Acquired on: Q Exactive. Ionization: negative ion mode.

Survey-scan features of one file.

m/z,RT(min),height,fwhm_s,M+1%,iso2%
453.107,2.29,3.0e5,41,-,-
420.084,2.29,2.1e5,14,-,-
404.089,2.29,2.0e5,14,-,-
202.036,2.29,8.1e4,23,-,-
911.198,2.31,7.1e4,29,38,-
163.077,2.31,4.8e4,23,-,-
927.192,2.37,4.9e4,32,-,-
183.103,2.39,4.9e4,47,-,-
166.055,2.42,4.8e5,23,-,-
129.056,2.42,1.8e5,42,-,-
135.057,2.42,6.7e4,36,-,-
258.921,2.46,1.0e5,32,-,-
198.955,2.47,1.1e5,58,-,-
473.073,2.49,1.2e5,38,-,-
172.958,2.49,8.2e4,59,-,-
129.020,2.52,3.2e5,82,-,-
169.015,2.57,4.8e4,26,-,-
192.067,2.59,2.0e5,21,10,-
483.088,2.59,1.3e5,30,-,-
483.081,2.61,1.4e5,41,-,-
505.099,2.61,1.4e5,41,-,-
509.113,2.61,1.1e5,35,-,-
588.095,2.61,8.4e4,38,-,-
82.993,2.62,7.0e4,6,-,-
124.041,2.62,4.9e4,23,-,-
75.009,2.64,9.3e4,5,-,-
83.011,2.64,8.6e4,9,-,-
272.042,2.66,1.9e5,17,-,-
587.092,2.67,3.5e5,35,-,-
989.231,2.67,2.2e5,26,41,-
988.234,2.67,9.4e4,26,-,-
83.034,2.67,8.8e4,11,-,-
433.081,2.67,8.7e4,21,-,-
259.031,2.67,8.7e4,24,-,-
386.003,2.67,7.1e4,14,-,-
379.106,2.67,5.7e4,29,-,-
240.028,2.67,5.3e4,15,-,-
103.004,2.67,4.9e4,5,-,-
467.086,2.69,6.4e5,24,17,-
586.096,2.69,1.7e5,35,-,-
466.089,2.69,1.4e5,26,-,-
696.167,2.69,8.5e4,9,32,-
508.117,2.69,6.4e4,32,-,-
417.097,2.69,6.0e4,12,18,-
125.036,2.69,5.6e4,27,-,-
138.020,2.69,5.5e4,8,-,-
567.100,2.69,5.2e4,26,-,-
308.026,2.72,8.5e4,16,-,-
112.004,2.75,7.3e4,21,-,-
956.209,2.75,7.0e4,18,-,-
555.067,2.75,4.9e4,16,-,-
145.034,2.77,3.0e5,30,-,-
102.020,2.77,1.9e5,22,-,-
449.075,2.77,1.7e5,23,-,-
483.146,2.77,1.1e5,44,-,-
75.009,2.77,1.1e5,8,-,-
957.205,2.77,1.1e5,32,40,-
85.013,2.77,7.6e4,28,-,-
72.009,2.77,6.1e4,18,-,-
113.025,2.77,6.0e4,29,-,-
140.010,2.77,5.5e4,9,-,-
482.831,2.77,4.9e4,6,-,-
395.101,2.79,4.5e5,22,15,5
394.105,2.79,1.2e5,21,-,-
101.061,2.80,2.1e5,28,-,-
186.041,2.80,1.8e5,39,-,-
190.055,2.80,1.1e5,18,-,-
83.034,2.80,5.8e4,9,-,-
116.035,2.82,1.1e5,31,-,-
393.086,2.82,8.8e4,22,-,-
237.909,2.82,7.1e4,6,-,-
168.031,2.82,6.8e4,31,-,-
146.035,2.82,4.9e4,18,-,-
261.062,2.85,8.6e4,18,-,-
103.004,2.85,5.7e4,12,-,-
417.084,2.87,7.4e4,16,-,-
420.069,2.87,7.1e4,36,-,-
207.830,2.90,4.0e5,48,-,-
418.081,2.90,2.9e5,16,22,-
142.999,2.90,1.1e5,42,-,-
507.078,2.90,8.5e4,18,14,-
172.026,2.90,7.3e4,21,-,-
339.905,2.90,6.3e4,52,-,-
965.280,2.90,4.9e4,10,-,-
229.036,2.90,4.8e4,6,-,-
85.030,2.92,5.0e5,9,-,-
929.208,2.92,4.6e5,24,39,14
897.182,2.92,2.2e5,21,36,-
187.867,2.92,1.8e5,46,-,-
278.798,2.92,1.2e5,15,-,-
143.035,2.92,1.2e5,24,-,-
230.767,2.92,6.1e4,6,-,-
449.093,2.92,5.3e4,22,-,-
367.731,2.92,4.9e4,23,-,-
419.065,2.94,4.3e5,35,-,-
362.074,2.94,2.6e5,22,-,-
276.800,2.94,2.4e5,37,-,-
274.801,2.94,1.6e5,29,-,-
445.078,2.94,1.5e5,19,-,-
418.068,2.94,9.1e4,39,-,-
